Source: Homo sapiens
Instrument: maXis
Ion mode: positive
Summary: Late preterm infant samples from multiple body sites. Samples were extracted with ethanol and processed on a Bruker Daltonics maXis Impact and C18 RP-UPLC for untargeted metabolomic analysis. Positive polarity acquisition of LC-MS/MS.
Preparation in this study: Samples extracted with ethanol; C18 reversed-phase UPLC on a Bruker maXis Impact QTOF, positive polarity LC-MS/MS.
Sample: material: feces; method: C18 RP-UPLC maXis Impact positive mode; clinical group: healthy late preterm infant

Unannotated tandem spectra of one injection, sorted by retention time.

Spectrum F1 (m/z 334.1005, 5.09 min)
105.0345 <2600> 149.0610 <10000> 150.0641 <975> 197.0139 <347> 215.0243 <436>

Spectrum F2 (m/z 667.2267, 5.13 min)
337.1080 <5190> 338.1121 <883> 353.1035 <10000> 354.1070 <2014> 355.1081 <315>

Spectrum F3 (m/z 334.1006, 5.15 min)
105.0342 <3230> 149.0613 <10000> 150.0641 <876> 197.0128 <464> 215.0249 <489>

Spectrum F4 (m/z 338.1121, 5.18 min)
105.0350 <2535> 131.0029 <4198> 149.0134 <6997> 151.0109 <4888> 167.0243 <7036>
169.0207 <3448> 179.0015 <1582> 215.0251 <6794> 247.0500 <1582> 263.0079 <2088>
338.1150 <10000>

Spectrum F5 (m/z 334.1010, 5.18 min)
105.0343 <2739> 149.0145 <411> 149.0610 <10000> 150.0653 <1200> 197.0144 <307>
215.0258 <482>

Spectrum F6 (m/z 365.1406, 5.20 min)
105.0354 <547> 149.0123 <483> 153.1032 <483> 179.0029 <699> 197.0168 <909>
215.0249 <1081> 247.0925 <636> 365.1416 <10000>

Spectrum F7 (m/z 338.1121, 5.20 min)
105.0345 <3068> 131.0032 <4319> 149.0139 <7479> 151.0086 <2187> 167.0237 <3157>
169.0212 <2751> 179.0050 <1693> 191.0215 <1570> 197.0130 <1358> 215.0276 <3402>
267.0582 <1622> 338.1139 <10000>

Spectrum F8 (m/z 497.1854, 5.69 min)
105.0370 <528> 149.0611 <997> 215.0272 <959> 233.0805 <2329> 261.1138 <618>
267.0569 <528> 277.0714 <1255> 285.0631 <901> 337.1075 <618> 381.0994 <1635>
497.1853 <10000>

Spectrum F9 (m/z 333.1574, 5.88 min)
105.0349 <3435> 106.0364 <443> 149.0614 <10000> 150.0651 <1372> 197.0135 <345>
215.0247 <844>

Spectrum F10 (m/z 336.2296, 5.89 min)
105.0356 <6997> 131.0048 <3989> 149.0145 <3826> 149.0612 <10000> 150.0642 <2627>
151.0123 <1954> 167.0218 <1626> 169.0190 <2759> 179.0039 <3875> 197.0160 <6191>
215.0258 <8833> 267.0573 <2479> 285.0629 <1331>

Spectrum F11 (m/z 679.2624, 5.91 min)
337.1099 <6387> 338.1139 <945> 365.0771 <327> 365.1408 <10000> 366.1443 <2876>
367.1460 <355>

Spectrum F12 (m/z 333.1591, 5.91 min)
105.0348 <2927> 149.0615 <10000> 150.0656 <1066> 197.0164 <356> 215.0258 <626>

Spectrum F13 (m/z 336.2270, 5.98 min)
95.0506 <422> 105.0354 <8481> 106.0384 <1167> 149.0614 <10000> 150.0651 <1597>
151.0672 <455> 160.9931 <1058> 179.0039 <2271> 197.0147 <4109> 215.0251 <6841>
216.0285 <723> 233.0370 <392> 267.0580 <802> 285.0692 <1388>

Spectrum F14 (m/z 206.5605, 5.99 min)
56.9671 <425> 77.0401 <1375> 95.0492 <1725> 105.0355 <10000> 106.0404 <479>
116.9995 <429> 150.9853 <1655> 160.9953 <1638> 168.9995 <607> 179.0047 <3513>
183.9999 <355> 197.0147 <7798> 198.0227 <347> 199.0460 <347>

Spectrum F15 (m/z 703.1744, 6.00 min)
149.0618 <474> 285.0692 <524> 389.0531 <1492> 390.0564 <342> 391.0504 <466>
407.0630 <10000> 408.0670 <2078> 409.0610 <2944> 410.0642 <470>

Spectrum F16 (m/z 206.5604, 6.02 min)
77.0396 <1671> 95.0507 <2321> 105.0364 <10000> 106.0417 <522> 117.0025 <570>
150.9872 <1019> 160.9935 <2346> 168.9976 <1041> 179.0031 <4153> 184.0043 <414>
197.0152 <9243> 202.0190 <492>

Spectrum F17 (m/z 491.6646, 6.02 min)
105.0350 <4209> 149.0618 <6567> 150.0654 <719> 179.0037 <400> 197.0155 <619>
215.0257 <1125> 267.0580 <592> 285.0689 <927> 334.1017 <10000> 335.1052 <1318>
371.0862 <1261> 389.0972 <953> 475.1139 <3030> 476.1172 <827>

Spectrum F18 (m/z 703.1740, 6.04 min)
149.0615 <586> 215.0266 <364> 267.0582 <349> 285.0688 <631> 371.0874 <352>
389.0525 <1475> 390.0562 <320> 391.0517 <414> 407.0636 <10000> 408.0664 <2012>
409.0615 <2900> 410.0657 <540>

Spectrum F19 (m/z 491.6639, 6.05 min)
105.0346 <4355> 149.0617 <7593> 150.0656 <690> 179.0046 <491> 197.0146 <987>
215.0260 <1401> 267.0581 <657> 285.0688 <966> 334.1022 <10000> 335.1036 <1127>
371.0861 <1289> 389.0968 <1038> 475.1145 <2795> 476.1165 <867>

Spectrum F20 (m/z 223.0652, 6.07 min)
77.0397 <1650> 95.0492 <1231> 96.0546 <461> 105.0355 <8960> 112.9918 <471>
131.0038 <608> 145.0197 <571> 149.0124 <466> 160.9932 <1635> 163.0259 <471>
179.0049 <3337> 197.0135 <5654> 198.0188 <540> 215.0255 <10000>

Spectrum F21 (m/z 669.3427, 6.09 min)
337.1106 <526> 353.0865 <487> 355.2207 <1309> 356.2250 <380> 371.2134 <476>
373.2323 <10000> 374.2365 <1971> 375.2343 <428> 391.2420 <3757> 392.2466 <597>
669.3408 <2001>

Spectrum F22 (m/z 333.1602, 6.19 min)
105.0351 <3389> 149.0617 <10000> 150.0651 <1046> 197.0122 <459> 215.0262 <733>

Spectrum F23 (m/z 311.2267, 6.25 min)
81.0722 <453> 93.0728 <645> 105.0352 <4421> 107.0520 <489> 107.0869 <445>
121.0678 <436> 125.0969 <532> 149.0151 <541> 149.0613 <10000> 167.0292 <489>
197.0147 <567> 275.1995 <689> 293.2150 <7876> 294.2171 <1653>

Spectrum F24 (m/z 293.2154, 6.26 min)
95.0504 <868> 105.0353 <406> 107.0503 <399> 121.0667 <503> 135.0810 <309>
135.1212 <302> 151.1133 <2037> 165.1296 <987> 179.0001 <473> 197.0127 <707>
215.0273 <1095> 237.1503 <302> 275.2105 <328> 293.2149 <10000>

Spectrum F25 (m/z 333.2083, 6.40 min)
105.0348 <4102> 106.0377 <513> 149.0122 <346> 149.0618 <10000> 150.0653 <1218>
197.0167 <581> 215.0250 <1033> 333.2075 <361>

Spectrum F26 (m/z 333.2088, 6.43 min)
105.0348 <2610> 149.0617 <10000> 150.0661 <1084> 179.0027 <343> 197.0166 <410>
215.0252 <849>

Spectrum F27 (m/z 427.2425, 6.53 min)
105.0368 <395> 215.0259 <450> 317.1788 <1917> 333.1567 <454> 335.1938 <10000>
336.1995 <1152> 337.2081 <345> 353.2059 <7046> 354.2088 <1786> 355.2191 <366>

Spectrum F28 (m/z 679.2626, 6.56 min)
335.1952 <588> 337.1097 <10000> 338.1138 <2150> 353.2047 <618> 365.1418 <7231>
366.1450 <1625> 677.3464 <446>

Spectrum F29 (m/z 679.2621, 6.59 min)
335.1942 <367> 337.1097 <10000> 338.1126 <1895> 365.1412 <6812> 366.1447 <1608>

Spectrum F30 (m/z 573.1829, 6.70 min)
149.0622 <87> 233.0816 <597> 261.1145 <516> 262.1146 <102> 337.1112 <748>
351.1875 <305> 365.0963 <117> 365.1418 <1912> 366.1481 <251> 369.2012 <351>
381.1031 <405> 382.1026 <83> 451.1456 <170> 573.1840 <10000>

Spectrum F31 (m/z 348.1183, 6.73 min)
77.0404 <478> 105.0352 <10000> 106.0363 <1670> 149.0617 <3879> 150.0644 <534>
160.9955 <838> 163.0793 <1503> 164.0801 <906> 165.0809 <615> 179.0042 <938>
197.0144 <3018> 215.0259 <3923> 285.0702 <658> 345.0683 <695>

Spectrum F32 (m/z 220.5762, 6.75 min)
77.0423 <994> 95.0521 <1479> 105.0351 <7905> 106.0391 <500> 117.0040 <690>
150.9861 <1899> 160.9924 <845> 168.9964 <480> 179.0038 <2793> 197.0142 <6333>
215.0260 <10000> 216.0290 <1030>

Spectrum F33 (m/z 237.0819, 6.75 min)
77.0400 <801> 95.0521 <948> 105.0356 <10000> 106.0380 <982> 131.0035 <1411>
149.0151 <3069> 150.9855 <847> 160.9950 <700> 163.0768 <858> 167.0257 <977>
179.0055 <2421> 197.0141 <4165> 215.0257 <6797> 233.0381 <694>

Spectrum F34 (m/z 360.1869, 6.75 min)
105.0350 <9048> 106.0385 <469> 163.0778 <10000> 164.0809 <1028> 197.0150 <444>
215.0252 <883>

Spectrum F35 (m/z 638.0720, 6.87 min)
89.0618 <1464> 133.0869 <2024> 144.0786 <1537> 177.1161 <1567> 291.2355 <996>
319.1982 <1887> 337.1094 <3838> 337.2108 <10000> 338.1136 <1327> 338.2149 <2563>
355.2224 <5029> 356.2256 <1232> 407.2142 <1359> 451.2469 <986>

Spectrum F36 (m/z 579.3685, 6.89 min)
89.0618 <7367> 121.0674 <3838> 133.0884 <10000> 144.0788 <3499> 166.0908 <3282>
177.1140 <8638> 247.2103 <7725> 291.2339 <3545> 337.1088 <3916> 365.1505 <3018>
366.1520 <4007> 407.2102 <6423> 451.2436 <3482> 495.2711 <3126>

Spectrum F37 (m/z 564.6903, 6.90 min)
89.0612 <7994> 121.0657 <3130> 133.0875 <10000> 144.0790 <4863> 147.0814 <2808>
177.1141 <8056> 247.2095 <6292> 291.2331 <3868> 407.2108 <3884> 451.2425 <6612>
495.2625 <6518> 561.4065 <3677> 561.5060 <4126> 562.5085 <3017>

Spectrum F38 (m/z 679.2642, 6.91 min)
337.1104 <4658> 338.1144 <1018> 365.1416 <10000> 366.1444 <2194> 367.1495 <309>

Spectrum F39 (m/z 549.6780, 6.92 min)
89.0597 <1229> 121.0669 <1458> 133.0885 <2379> 177.1160 <1625> 233.0845 <1525>
247.2117 <1229> 337.1102 <10000> 337.2068 <1879> 338.1116 <2046> 407.2113 <1630>
451.2406 <1671> 457.2013 <1885> 475.2166 <2223> 495.2634 <1041>

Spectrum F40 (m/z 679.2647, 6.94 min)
89.0623 <433> 133.0881 <789> 177.1155 <450> 247.2105 <646> 291.2387 <362>
337.1107 <5117> 338.1164 <1064> 365.1429 <10000> 366.1461 <2294> 367.1472 <363>

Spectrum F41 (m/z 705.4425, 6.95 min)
89.0619 <514> 133.0877 <1182> 144.0795 <451> 177.1156 <511> 247.2108 <919>
291.2377 <465> 365.1436 <2563> 366.1462 <450> 407.0677 <371> 407.2150 <325>
702.4268 <716> 702.9350 <692> 703.4346 <341> 705.4391 <10000>

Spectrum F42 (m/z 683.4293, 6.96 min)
89.0624 <999> 133.0891 <1099> 144.0797 <409> 177.1161 <615> 247.2102 <677>
291.2394 <466> 337.1121 <1094> 338.1174 <1031> 365.1459 <1891> 366.1465 <1954>
407.2144 <395> 680.4153 <680> 680.9193 <610> 683.4262 <10000>

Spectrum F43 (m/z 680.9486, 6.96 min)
89.0621 <652> 133.0881 <899> 144.0788 <302> 166.0937 <451> 177.1154 <531>
247.2109 <522> 291.2386 <386> 337.1118 <4966> 338.1143 <927> 365.1440 <10000>
366.1465 <2128> 367.1496 <334>

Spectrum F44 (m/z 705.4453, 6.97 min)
89.0623 <852> 133.0877 <1124> 144.0798 <704> 177.1165 <696> 184.0782 <815>
247.2104 <716> 291.2382 <416> 365.1441 <3586> 366.1466 <969> 407.0642 <955>
451.2374 <399> 702.4328 <562> 702.9339 <433> 705.4382 <10000>

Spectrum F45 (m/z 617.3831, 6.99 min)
121.0650 <466> 133.0870 <941> 177.1117 <423> 247.2096 <482> 291.2338 <548>
337.1063 <1240> 451.2332 <494> 477.9946 <625> 540.0101 <1711> 558.0248 <433>
614.3668 <1433> 614.8755 <836> 615.3708 <565> 617.3775 <10000>

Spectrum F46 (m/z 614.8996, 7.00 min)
89.0611 <5051> 121.0651 <3476> 124.0821 <1657> 133.0862 <7205> 144.0761 <2727>
165.0919 <2207> 166.0929 <1926> 177.1131 <5293> 247.2062 <6456> 291.2354 <4237>
337.1107 <10000> 338.1125 <2232> 363.1823 <1604> 451.2370 <3208>

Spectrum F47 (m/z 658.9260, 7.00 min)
89.0607 <2168> 133.0867 <10000> 144.0793 <3494> 147.0845 <1935> 165.0929 <2729>
166.0921 <4087> 177.1124 <4727> 247.2071 <5630> 273.2283 <1544> 291.2346 <4150>
337.1040 <1981> 365.1385 <9141> 451.2334 <3337> 495.2574 <2216>

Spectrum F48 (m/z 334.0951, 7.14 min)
105.0336 <4727> 149.0594 <10000> 150.0617 <1202> 197.0117 <477> 215.0223 <551>

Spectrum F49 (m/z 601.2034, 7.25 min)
89.0616 <457> 133.0854 <697> 233.0772 <2742> 261.1074 <789> 337.1115 <403>
365.1354 <1255> 381.0905 <2876> 382.0951 <516> 391.0865 <407> 407.0591 <1289>
408.0578 <462> 409.0538 <504> 479.1700 <1365> 601.2037 <10000>

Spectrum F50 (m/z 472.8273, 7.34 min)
89.0589 <6213> 133.0869 <10000> 177.1142 <2889> 197.0121 <3286> 221.1383 <2925>
433.1952 <3756>

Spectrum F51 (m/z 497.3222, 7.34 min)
89.0602 <721> 133.0850 <919> 149.0601 <750> 177.1108 <537> 494.3091 <948>
494.8142 <1153> 497.3207 <10000>

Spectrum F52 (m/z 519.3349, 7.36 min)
95.0875 <676> 133.0860 <613> 144.0734 <551> 516.8215 <627> 517.3714 <10000>
519.3348 <6562>

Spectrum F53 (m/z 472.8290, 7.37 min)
89.0616 <10000> 105.0332 <6418> 215.0243 <4578> 255.7807 <4684> 261.1106 <4631>

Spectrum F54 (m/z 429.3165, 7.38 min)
85.0289 <1049> 105.0331 <1226> 149.0604 <1055> 197.0095 <500> 215.0235 <812>
311.2903 <616> 407.0542 <641> 409.0592 <470> 426.3561 <1129> 427.3068 <482>
427.3598 <616> 429.3193 <10000>

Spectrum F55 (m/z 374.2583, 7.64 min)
81.0680 <629> 93.0713 <724> 95.0852 <996> 109.1009 <1092> 130.9999 <2382>
133.0994 <714> 149.0109 <3330> 149.0583 <1167> 167.0221 <1992> 206.1261 <671>
319.1952 <2201> 337.2053 <10000> 338.2099 <1667> 355.2106 <1412>

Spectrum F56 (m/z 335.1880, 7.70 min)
105.0329 <3386> 149.0600 <10000> 150.0612 <4375> 167.0031 <1477> 174.9901 <1727>
179.0005 <2228> 189.0049 <1625> 197.0130 <1340> 215.0243 <1852> 227.0503 <1727>
317.1792 <1761> 331.1357 <2739> 333.1495 <3999> 335.1851 <3284>

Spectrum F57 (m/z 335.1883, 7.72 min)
105.0342 <5571> 138.9853 <1193> 140.9838 <1304> 149.0589 <10000> 150.0631 <5596>
167.0176 <1331> 169.0201 <1317> 174.9903 <1276> 179.0011 <1810> 189.0058 <1797>
197.0137 <2098> 215.0223 <2661> 333.1496 <2566> 335.1833 <2510>

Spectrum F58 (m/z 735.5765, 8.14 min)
184.0733 <6582> 185.0762 <571> 337.1034 <312> 376.2727 <512> 376.7770 <304>
379.2824 <10000> 380.2865 <2429> 733.5597 <405>

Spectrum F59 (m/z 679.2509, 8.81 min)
337.1049 <4780> 338.1076 <853> 365.1360 <10000> 366.1389 <2593> 367.1417 <334>

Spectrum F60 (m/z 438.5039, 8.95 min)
121.1004 <287> 189.1642 <242> 235.1688 <505> 287.2382 <231> 438.5041 <10000>

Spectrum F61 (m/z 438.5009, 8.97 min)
438.4080 <550> 438.4522 <656> 438.5040 <10000>

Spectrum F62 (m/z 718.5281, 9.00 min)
117.0914 <1382> 175.1341 <1143> 184.0721 <4792> 337.1079 <1143> 389.2483 <1257>
409.2668 <1736> 438.2892 <1868> 447.2919 <2256> 467.3084 <1365> 496.3340 <1089>
525.3538 <1466> 577.5173 <10000> 578.5244 <3518> 621.4240 <1119>

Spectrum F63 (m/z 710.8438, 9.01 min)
87.0411 <561> 108.0850 <1022> 117.0907 <1758> 137.1055 <916> 157.1230 <856>
166.1270 <901> 175.1328 <1057> 233.1743 <966> 337.1043 <1027> 365.0755 <606>
365.1366 <10000> 366.1392 <2944> 566.5476 <746> 693.6582 <621>

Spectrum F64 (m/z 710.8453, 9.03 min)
87.0437 <799> 99.0807 <1167> 108.0864 <1835> 117.0890 <1816> 137.1060 <1293>
157.1215 <980> 175.1332 <2328> 233.1743 <1192> 337.1024 <2010> 365.1366 <10000>
366.1406 <4375> 367.1443 <1722> 563.3740 <787> 692.6514 <1124>

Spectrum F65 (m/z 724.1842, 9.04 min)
184.0701 <10000> 186.1216 <5020> 351.2299 <5210> 361.2770 <5781> 363.2880 <5703>
409.7722 <5894> 438.2906 <6577> 438.7883 <4790> 467.3116 <7490> 496.3253 <6426>
505.3381 <7109> 579.5289 <6162> 621.4187 <5933> 679.4555 <4563>

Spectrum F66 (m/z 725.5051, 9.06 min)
117.0912 <2048> 175.1337 <1576> 337.1018 <1422> 361.2691 <1004> 363.2896 <1035>
409.2690 <1723> 438.2869 <2210> 447.2988 <1182> 467.8167 <966> 496.3329 <989>
525.3427 <989> 563.3776 <1129> 621.4191 <1622> 725.5016 <10000>

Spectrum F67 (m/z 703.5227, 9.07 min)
99.0817 <632> 115.0761 <530> 117.0901 <1599> 157.1238 <601> 175.1311 <1294>
184.0719 <9868> 185.0748 <693> 233.1764 <571> 337.1039 <1345> 365.1348 <10000>
366.1407 <1707> 566.5598 <515> 699.9861 <922> 700.4861 <555>

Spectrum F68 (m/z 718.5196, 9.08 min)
117.0906 <1987> 157.1049 <1212> 184.0722 <5718> 380.2519 <1154> 389.2478 <1650>
409.2695 <1835> 438.7947 <1223> 447.2934 <2505> 467.3123 <1755> 496.3312 <1960>
505.3307 <1666> 577.5194 <10000> 578.5242 <5352> 621.4276 <1423>

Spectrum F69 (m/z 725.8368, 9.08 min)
186.1259 <711> 313.1977 <520> 331.2078 <581> 361.2700 <992> 363.2872 <793>
380.2459 <720> 409.2673 <763> 438.2899 <1019> 447.2875 <1179> 467.3068 <949>
496.3371 <806> 505.3369 <1010> 525.3514 <945> 725.8331 <10000>

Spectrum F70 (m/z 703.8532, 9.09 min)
87.0421 <429> 99.0801 <677> 101.0963 <470> 108.0853 <620> 115.0750 <862>
117.0909 <1456> 124.9982 <460> 157.1232 <744> 175.1328 <1622> 184.0719 <8105>
233.1696 <418> 337.1061 <573> 365.1362 <10000> 366.1395 <1771>

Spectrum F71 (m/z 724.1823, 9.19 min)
157.1067 <3428> 184.0724 <10000> 186.1230 <3555> 389.2524 <4565> 438.2862 <3918>
447.2970 <6035> 467.3076 <5356> 496.3295 <3569> 496.8358 <3286> 505.3363 <5654>
525.3512 <3254> 563.3738 <3901> 621.4161 <4155> 679.4594 <3364>

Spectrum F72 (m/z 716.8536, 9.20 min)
117.0903 <2505> 175.1331 <1641> 184.0730 <2898> 186.1216 <1740> 389.2498 <1860>
409.2699 <3008> 438.2880 <2347> 447.2936 <2878> 467.3110 <2615> 496.3324 <1677>
505.3361 <2637> 525.3521 <1829> 577.5192 <10000> 578.5214 <3081>

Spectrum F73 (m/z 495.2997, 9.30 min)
494.5026 <322> 494.5665 <2708> 495.3011 <10000> 495.5653 <640>

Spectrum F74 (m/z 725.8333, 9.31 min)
117.0900 <614> 389.2505 <693> 409.2674 <822> 438.2908 <771> 447.2909 <775>
467.3100 <823> 496.3321 <830> 505.3359 <893> 525.3472 <779> 554.3733 <595>
563.3792 <673> 621.4208 <766> 679.4611 <696> 725.8326 <10000>

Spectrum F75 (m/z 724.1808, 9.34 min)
117.0913 <8086> 184.0716 <6807> 233.1744 <5015> 380.2491 <6406> 389.2503 <6064>
409.2630 <5586> 438.2894 <7144> 447.2928 <10000> 467.3117 <8057> 496.3330 <6206>
525.3526 <4907> 554.3768 <5200> 563.3755 <6699> 679.4584 <6479>

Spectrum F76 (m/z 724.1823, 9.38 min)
117.0916 <7041> 175.1322 <6865> 184.0742 <7749> 380.2468 <10000> 389.2493 <7910>
409.2689 <8867> 438.2889 <7705> 447.2934 <8145> 467.3093 <9189> 496.3295 <6733>
505.3300 <7417> 563.3755 <6763> 621.4184 <6357> 679.4614 <6431>

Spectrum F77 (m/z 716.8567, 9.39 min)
117.0903 <4929> 175.1318 <3774> 184.0735 <6787> 389.2518 <4451> 409.2671 <4473>
438.2889 <5981> 438.7893 <3904> 447.2915 <4851> 467.3109 <4253> 496.3312 <6548>
505.3342 <3904> 563.3756 <3860> 577.5201 <10000> 621.4199 <4309>

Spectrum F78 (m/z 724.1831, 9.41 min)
117.0910 <6392> 184.0739 <6587> 186.1229 <5762> 380.2461 <5400> 389.2520 <5723>
409.2688 <10000> 438.2888 <8237> 447.2920 <8784> 467.3086 <8125> 496.3272 <6030>
505.3382 <8071> 525.3574 <6729> 563.3752 <7578> 679.4618 <8613>

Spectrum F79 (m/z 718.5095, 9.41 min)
117.0906 <6431> 175.1318 <5620> 184.0722 <7002> 380.2453 <5088> 409.2663 <6035>
438.2880 <6670> 447.2927 <7534> 467.3095 <5884> 467.8133 <4482> 496.3273 <5649>
505.3376 <5073> 563.3806 <4971> 577.5207 <10000> 679.4610 <4893>

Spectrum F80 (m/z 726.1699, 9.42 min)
117.0909 <863> 380.2474 <975> 389.2529 <988> 409.2667 <1301> 438.2890 <1474>
447.2910 <1168> 467.3092 <1233> 467.8125 <834> 505.3366 <880> 525.3511 <932>
563.3790 <868> 621.4187 <909> 679.4609 <1239> 726.1691 <10000>

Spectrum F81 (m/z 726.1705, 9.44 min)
175.1328 <957> 380.2451 <1156> 389.2502 <809> 409.2680 <1082> 438.2885 <1403>
447.2938 <1068> 467.3105 <1170> 467.8142 <737> 496.3302 <1035> 496.8393 <716>
505.3330 <1073> 621.4175 <889> 679.4589 <1062> 726.1679 <10000>

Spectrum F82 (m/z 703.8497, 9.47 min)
87.0441 <1128> 99.0818 <828> 115.0762 <1428> 117.0909 <3806> 157.1218 <1555>
175.1333 <2651> 184.0721 <2021> 233.1738 <1337> 337.1061 <840> 339.2886 <1489>
355.0718 <497> 365.1365 <10000> 366.1081 <623> 366.1383 <941>

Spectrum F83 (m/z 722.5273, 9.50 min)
117.0899 <9463> 184.0726 <7583> 380.2445 <6670> 389.2529 <9697> 409.2671 <10000>
438.2888 <9292> 447.2921 <7285> 467.3094 <9312> 467.8114 <6831> 496.3297 <5547>
505.3322 <7134> 563.3756 <5537> 621.4167 <5972> 679.4634 <6030>

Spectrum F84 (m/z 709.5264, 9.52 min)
87.0437 <850> 99.0799 <1042> 108.0858 <2272> 115.0756 <989> 117.0907 <2888>
137.1057 <1187> 157.1210 <1328> 175.1326 <2373> 195.1495 <840> 233.1717 <1177>
365.1363 <10000> 366.1397 <2091> 447.2920 <843> 505.3363 <939>

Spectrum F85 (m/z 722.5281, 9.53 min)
117.0909 <7466> 175.1316 <5913> 184.0724 <5957> 380.2467 <7485> 389.2523 <10000>
409.2649 <9263> 438.2866 <8428> 447.2912 <5967> 467.3104 <6367> 496.3276 <6953>
505.3365 <6553> 563.3777 <5718> 621.4149 <6963> 679.4645 <6416>

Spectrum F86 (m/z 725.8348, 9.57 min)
117.0916 <653> 175.1322 <528> 380.2426 <548> 389.2517 <779> 409.2668 <667>
438.2887 <834> 447.2921 <588> 467.3122 <793> 496.3289 <579> 505.3347 <714>
525.3537 <483> 563.3776 <630> 679.4557 <588> 725.8345 <10000>

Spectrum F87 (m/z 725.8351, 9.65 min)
117.0915 <569> 175.1316 <473> 389.2496 <602> 409.2679 <761> 438.2901 <748>
447.2927 <710> 467.3113 <681> 467.8124 <437> 496.3290 <502> 496.8336 <442>
505.3334 <450> 563.3721 <467> 679.4630 <797> 725.8347 <10000>

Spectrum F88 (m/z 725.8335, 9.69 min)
117.0904 <589> 175.1327 <676> 233.1747 <522> 389.2489 <704> 409.2671 <690>
438.2889 <1010> 447.2911 <762> 467.3105 <867> 496.3329 <637> 505.3303 <521>
563.3784 <473> 621.4161 <488> 679.4576 <772> 725.8337 <10000>

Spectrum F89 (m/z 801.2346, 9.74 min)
117.0909 <3257> 157.1241 <2236> 175.1293 <2583> 184.0721 <10000> 337.1068 <2664>
467.3125 <3208> 467.8108 <2830> 496.3305 <3125> 525.3511 <2583> 525.8517 <3406>
554.8719 <2878> 583.3901 <2073> 621.4180 <2203> 795.5434 <2220>

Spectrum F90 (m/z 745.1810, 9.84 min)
184.0739 <10000> 409.2648 <880> 438.2877 <723> 447.2938 <1094> 467.3080 <851>
496.3316 <856> 496.8261 <837> 525.3551 <1122> 603.5283 <3591> 604.5352 <1907>
621.4168 <694> 737.5106 <718> 742.5806 <804> 745.1801 <9038>

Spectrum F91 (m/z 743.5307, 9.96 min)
117.0896 <2712> 175.1322 <2534> 184.0722 <10000> 380.2484 <2620> 389.2503 <2722>
409.2675 <2874> 438.2891 <2854> 447.2932 <2385> 467.3110 <2751> 496.3332 <4404>
505.3344 <2966> 525.3510 <2235> 603.5351 <3062> 679.4580 <3220>
